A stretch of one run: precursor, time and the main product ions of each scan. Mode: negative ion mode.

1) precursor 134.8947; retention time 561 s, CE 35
# MAJOR
99.925 134.894
# MINOR
42.999 75.009 115.020

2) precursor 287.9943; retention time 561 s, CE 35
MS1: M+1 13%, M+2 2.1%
# MAJOR
59.014

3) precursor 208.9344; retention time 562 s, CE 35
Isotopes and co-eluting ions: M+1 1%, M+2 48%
# MAJOR
42.963 59.014 68.995 74.073 92.928 112.985 154.947

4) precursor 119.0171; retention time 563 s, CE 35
# MAJOR
59.014

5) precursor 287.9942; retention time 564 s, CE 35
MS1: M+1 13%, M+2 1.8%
# MAJOR
59.014 60.017 232.924
# MINOR
214.914 234.921

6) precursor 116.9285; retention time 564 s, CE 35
# MAJOR
99.925 116.928
# MINOR
59.014

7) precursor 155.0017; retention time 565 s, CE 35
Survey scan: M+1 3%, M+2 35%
# MAJOR
59.014

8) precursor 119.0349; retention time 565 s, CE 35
# MAJOR
59.014

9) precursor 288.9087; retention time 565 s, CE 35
# MAJOR
59.014 60.017 232.924
# MINOR
214.914 234.921

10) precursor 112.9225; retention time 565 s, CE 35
# MAJOR
68.995

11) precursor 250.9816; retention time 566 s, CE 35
# MAJOR
61.988 68.995 79.957 81.953 94.925 112.985 178.983 196.994 201.003 242.803

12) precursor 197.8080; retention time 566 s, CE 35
# MAJOR
59.014 61.988 119.017
# MINOR
41.998 76.970 162.839 178.983

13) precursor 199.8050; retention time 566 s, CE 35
# MAJOR
61.988
# MINOR
59.014

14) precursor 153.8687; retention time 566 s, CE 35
# MAJOR
41.998 47.946 59.014 61.988 62.079 67.058 97.028 103.946 104.904 153.868

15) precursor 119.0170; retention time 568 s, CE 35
# MAJOR
59.014

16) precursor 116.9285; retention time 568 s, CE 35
# MAJOR
99.925 116.928
# MINOR
59.014

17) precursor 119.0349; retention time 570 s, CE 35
# MAJOR
59.014

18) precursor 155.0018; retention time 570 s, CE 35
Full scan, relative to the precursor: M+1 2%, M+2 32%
# MAJOR
59.014

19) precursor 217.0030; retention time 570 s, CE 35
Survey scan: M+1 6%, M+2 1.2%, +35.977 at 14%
# MAJOR
59.014
# MINOR
116.928 174.992

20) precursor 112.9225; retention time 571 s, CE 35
# MAJOR
68.995

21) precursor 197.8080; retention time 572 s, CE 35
# MAJOR
59.014 61.988 119.017 162.839
# MINOR
41.998 60.017 76.970 94.980 160.842

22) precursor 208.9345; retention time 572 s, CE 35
# MAJOR
55.906 59.014 68.995 78.959 92.928 92.996 111.022 112.985 154.947

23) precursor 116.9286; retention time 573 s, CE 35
# MAJOR
99.925 116.928
# MINOR
59.014

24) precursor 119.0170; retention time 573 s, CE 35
# MAJOR
59.014

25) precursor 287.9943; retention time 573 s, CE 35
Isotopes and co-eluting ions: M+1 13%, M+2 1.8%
# MAJOR
59.014

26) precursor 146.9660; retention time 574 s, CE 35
# MAJOR
61.988

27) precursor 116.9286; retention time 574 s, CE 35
# MAJOR
59.014 100.926

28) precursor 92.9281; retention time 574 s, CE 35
# MAJOR
59.014 60.017 64.006 65.014 65.998 92.928
# MINOR
69.882

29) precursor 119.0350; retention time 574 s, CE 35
# MAJOR
59.014

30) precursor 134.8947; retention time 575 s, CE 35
# MAJOR
99.925 134.894

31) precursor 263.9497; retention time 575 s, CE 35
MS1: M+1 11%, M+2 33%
# MAJOR
59.014 79.957 100.933 119.907 161.918
# MINOR
80.965 150.023 166.078 177.034 203.928

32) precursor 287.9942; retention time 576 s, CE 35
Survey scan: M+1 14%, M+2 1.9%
# MAJOR
59.014 60.017
# MINOR
232.924

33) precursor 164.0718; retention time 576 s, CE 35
# MAJOR
72.009 147.045 164.071
# MINOR
41.998 91.055 148.048

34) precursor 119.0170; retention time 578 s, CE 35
# MAJOR
59.014

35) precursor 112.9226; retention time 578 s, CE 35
# MAJOR
68.995

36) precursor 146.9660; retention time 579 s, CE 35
# MAJOR
61.988

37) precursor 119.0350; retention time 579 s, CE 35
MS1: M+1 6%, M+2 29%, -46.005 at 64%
# MAJOR
59.014

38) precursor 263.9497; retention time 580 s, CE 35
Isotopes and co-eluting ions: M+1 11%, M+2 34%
# MAJOR
59.014 79.957 80.965 106.981 119.907 150.023 161.918
# MINOR
151.018 165.075 177.034

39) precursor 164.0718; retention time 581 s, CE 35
# MAJOR
41.998 72.009 147.045 164.071
# MINOR
44.998 91.055 148.048

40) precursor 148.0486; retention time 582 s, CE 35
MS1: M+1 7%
# MAJOR
59.014 61.988 62.985 103.956 148.048
# MINOR
59.968 66.937 81.043

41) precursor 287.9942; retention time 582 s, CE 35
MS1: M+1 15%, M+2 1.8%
# MAJOR
59.014 60.017

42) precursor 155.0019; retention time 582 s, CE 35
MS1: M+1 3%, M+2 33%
# MAJOR
59.014

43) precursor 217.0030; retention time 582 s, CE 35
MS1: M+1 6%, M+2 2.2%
# MAJOR
59.014
# MINOR
116.928 174.992

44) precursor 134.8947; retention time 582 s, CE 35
# MAJOR
99.925 134.894
# MINOR
75.008

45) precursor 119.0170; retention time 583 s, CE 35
# MAJOR
59.014

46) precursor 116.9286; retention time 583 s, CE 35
# MAJOR
99.925 116.928
# MINOR
59.014

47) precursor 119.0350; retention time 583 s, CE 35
# MAJOR
59.014

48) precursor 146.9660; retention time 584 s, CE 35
# MAJOR
61.988

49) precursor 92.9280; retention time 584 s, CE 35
# MAJOR
59.014 60.017 64.006 65.014 65.998 92.928
# MINOR
72.023

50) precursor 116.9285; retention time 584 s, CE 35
# MAJOR
59.014 100.926

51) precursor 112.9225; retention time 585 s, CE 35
# MAJOR
68.995

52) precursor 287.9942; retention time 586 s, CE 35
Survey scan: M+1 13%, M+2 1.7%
# MAJOR
59.014

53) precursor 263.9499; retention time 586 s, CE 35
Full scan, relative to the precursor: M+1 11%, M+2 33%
# MAJOR
59.014 61.988 79.957 80.965 119.907 161.918
# MINOR
106.980 150.022 159.821 175.115

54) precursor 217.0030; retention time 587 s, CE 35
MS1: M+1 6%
# MAJOR
59.014
# MINOR
174.992

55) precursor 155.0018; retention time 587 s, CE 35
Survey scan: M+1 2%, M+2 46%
# MAJOR
59.014

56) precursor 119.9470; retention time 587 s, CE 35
# MAJOR
59.014 60.017
# MINOR
61.988

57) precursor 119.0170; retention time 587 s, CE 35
# MAJOR
59.014

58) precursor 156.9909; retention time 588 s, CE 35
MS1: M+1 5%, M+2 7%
# MAJOR
59.014
# MINOR
112.922

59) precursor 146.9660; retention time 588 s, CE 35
# MAJOR
61.988
# MINOR
41.998 57.975 59.014 87.020

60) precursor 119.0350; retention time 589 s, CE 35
# MAJOR
59.014

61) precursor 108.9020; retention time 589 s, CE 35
# MAJOR
51.508 52.007 56.195 65.652 67.030 77.712 101.354

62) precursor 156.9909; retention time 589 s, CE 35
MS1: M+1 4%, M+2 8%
# MAJOR
59.014
# MINOR
61.018 114.920

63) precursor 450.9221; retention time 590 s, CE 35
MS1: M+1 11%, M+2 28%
# MAJOR
59.014 156.991

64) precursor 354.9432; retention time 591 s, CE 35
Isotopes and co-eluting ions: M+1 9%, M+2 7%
# MAJOR
59.014 156.991
# MINOR
158.989

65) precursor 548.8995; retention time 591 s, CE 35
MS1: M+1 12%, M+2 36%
# MAJOR
156.990
# MINOR
254.967

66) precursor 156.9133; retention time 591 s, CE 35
# MAJOR
59.014

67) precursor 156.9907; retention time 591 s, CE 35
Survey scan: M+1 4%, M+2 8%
# MAJOR
59.014
# MINOR
61.018

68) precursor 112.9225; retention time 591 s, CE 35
# MAJOR
68.996

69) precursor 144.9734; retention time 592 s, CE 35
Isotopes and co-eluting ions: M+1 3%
# MAJOR
44.998 59.014
# MINOR
47.002

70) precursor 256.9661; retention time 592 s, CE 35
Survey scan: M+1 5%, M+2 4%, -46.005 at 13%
# MAJOR
59.014

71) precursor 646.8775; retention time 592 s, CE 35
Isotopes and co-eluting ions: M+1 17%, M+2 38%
# MAJOR
156.990 254.967 352.944

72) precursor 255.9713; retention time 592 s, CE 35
# MAJOR
59.014 60.017

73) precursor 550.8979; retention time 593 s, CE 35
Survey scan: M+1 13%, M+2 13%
# MAJOR
156.991 158.989
# MINOR
157.994 254.968

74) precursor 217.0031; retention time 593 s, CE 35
# MAJOR
59.014
# MINOR
119.017

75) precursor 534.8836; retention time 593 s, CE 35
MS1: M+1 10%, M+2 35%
# MAJOR
142.975 156.991
# MINOR
141.017 240.952

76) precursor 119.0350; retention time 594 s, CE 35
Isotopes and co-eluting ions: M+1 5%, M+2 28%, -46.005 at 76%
# MAJOR
59.014

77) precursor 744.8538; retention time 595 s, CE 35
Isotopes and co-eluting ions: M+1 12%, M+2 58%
# MAJOR
156.990 352.944
# MINOR
254.967

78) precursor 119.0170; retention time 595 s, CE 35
# MAJOR
59.014

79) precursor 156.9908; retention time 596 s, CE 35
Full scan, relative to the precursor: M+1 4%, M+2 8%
# MAJOR
59.014

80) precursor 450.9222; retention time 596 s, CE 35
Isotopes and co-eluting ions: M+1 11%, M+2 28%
# MAJOR
59.014 156.991

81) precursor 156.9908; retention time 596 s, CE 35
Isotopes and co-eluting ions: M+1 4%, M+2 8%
# MAJOR
59.014
# MINOR
61.018

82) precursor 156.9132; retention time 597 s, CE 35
# MAJOR
59.014

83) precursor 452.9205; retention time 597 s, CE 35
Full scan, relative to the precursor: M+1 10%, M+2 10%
# MAJOR
59.014 156.991 158.989

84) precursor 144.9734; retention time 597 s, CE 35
# MAJOR
44.998 59.014
# MINOR
47.002

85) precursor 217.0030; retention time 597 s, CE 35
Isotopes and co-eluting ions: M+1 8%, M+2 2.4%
# MAJOR
59.014
# MINOR
119.017 174.992

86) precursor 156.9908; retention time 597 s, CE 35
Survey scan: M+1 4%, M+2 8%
# MAJOR
59.014
# MINOR
61.018 114.920

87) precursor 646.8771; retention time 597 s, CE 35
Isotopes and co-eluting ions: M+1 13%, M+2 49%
# MAJOR
156.991 352.945
# MINOR
254.968

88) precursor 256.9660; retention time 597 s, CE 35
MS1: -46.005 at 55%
# MAJOR
59.014

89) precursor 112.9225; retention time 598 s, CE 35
# MAJOR
68.996

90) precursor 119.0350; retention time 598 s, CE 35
# MAJOR
59.014

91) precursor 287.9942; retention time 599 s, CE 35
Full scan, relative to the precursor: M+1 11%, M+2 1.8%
# MAJOR
59.014

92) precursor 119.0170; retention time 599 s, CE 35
# MAJOR
59.014

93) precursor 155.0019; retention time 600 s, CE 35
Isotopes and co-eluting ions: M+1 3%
# MAJOR
59.014

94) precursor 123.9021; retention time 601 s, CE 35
# MAJOR
41.998 61.988 66.035 94.030 123.902
# MINOR
56.992 65.014 84.935 95.080

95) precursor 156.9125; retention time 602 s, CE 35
# MAJOR
59.014

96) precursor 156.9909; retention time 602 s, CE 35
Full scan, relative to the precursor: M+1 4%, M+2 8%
# MAJOR
59.014

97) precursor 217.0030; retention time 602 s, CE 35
# MAJOR
59.014
# MINOR
174.992

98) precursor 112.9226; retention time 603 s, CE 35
# MAJOR
68.995

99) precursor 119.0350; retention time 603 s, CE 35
# MAJOR
59.014

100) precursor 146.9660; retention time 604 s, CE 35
# MAJOR
61.988

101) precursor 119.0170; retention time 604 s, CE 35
# MAJOR
59.014

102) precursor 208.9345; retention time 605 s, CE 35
# MAJOR
46.937 59.014 68.995 112.985 117.932 122.061 161.041 205.209

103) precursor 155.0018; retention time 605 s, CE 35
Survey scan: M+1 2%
# MAJOR
59.014

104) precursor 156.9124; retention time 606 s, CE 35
# MAJOR
59.014
# MINOR
112.922

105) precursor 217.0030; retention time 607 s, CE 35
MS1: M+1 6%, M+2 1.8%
# MAJOR
59.014
# MINOR
174.992

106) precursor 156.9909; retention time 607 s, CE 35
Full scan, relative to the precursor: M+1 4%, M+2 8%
# MAJOR
59.014
# MINOR
112.922

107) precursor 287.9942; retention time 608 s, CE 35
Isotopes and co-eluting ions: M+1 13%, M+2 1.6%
# MAJOR
59.014

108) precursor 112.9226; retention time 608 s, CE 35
# MAJOR
68.995

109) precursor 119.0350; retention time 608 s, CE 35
# MAJOR
59.014

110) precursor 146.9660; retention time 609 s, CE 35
# MAJOR
61.988

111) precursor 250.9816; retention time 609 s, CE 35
# MAJOR
79.957 80.965 106.981
# MINOR
68.995 112.985 136.007 221.060

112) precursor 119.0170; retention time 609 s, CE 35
# MAJOR
59.014

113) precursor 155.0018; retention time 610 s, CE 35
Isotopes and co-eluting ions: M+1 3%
# MAJOR
59.014

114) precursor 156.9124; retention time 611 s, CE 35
# MAJOR
59.014
# MINOR
112.922

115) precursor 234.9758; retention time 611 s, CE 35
# MAJOR
61.988
# MINOR
59.014

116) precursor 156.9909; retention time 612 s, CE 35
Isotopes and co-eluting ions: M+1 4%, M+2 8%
# MAJOR
59.014
# MINOR
112.922

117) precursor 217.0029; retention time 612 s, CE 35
# MAJOR
59.014
# MINOR
174.992

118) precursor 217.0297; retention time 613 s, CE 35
# MAJOR
59.014
# MINOR
174.992

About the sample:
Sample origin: Homo sapiens
MS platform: Thermo Orbitrap Fusion Lumos Tribrid
Preparation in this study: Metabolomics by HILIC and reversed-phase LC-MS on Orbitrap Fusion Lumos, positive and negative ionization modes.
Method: HILIC negative mode
Treatment: rapamycin (mTOR inhibitor)
Health: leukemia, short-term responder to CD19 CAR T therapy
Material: CAR-T cells
Sample: outcome: Short term responders
Title: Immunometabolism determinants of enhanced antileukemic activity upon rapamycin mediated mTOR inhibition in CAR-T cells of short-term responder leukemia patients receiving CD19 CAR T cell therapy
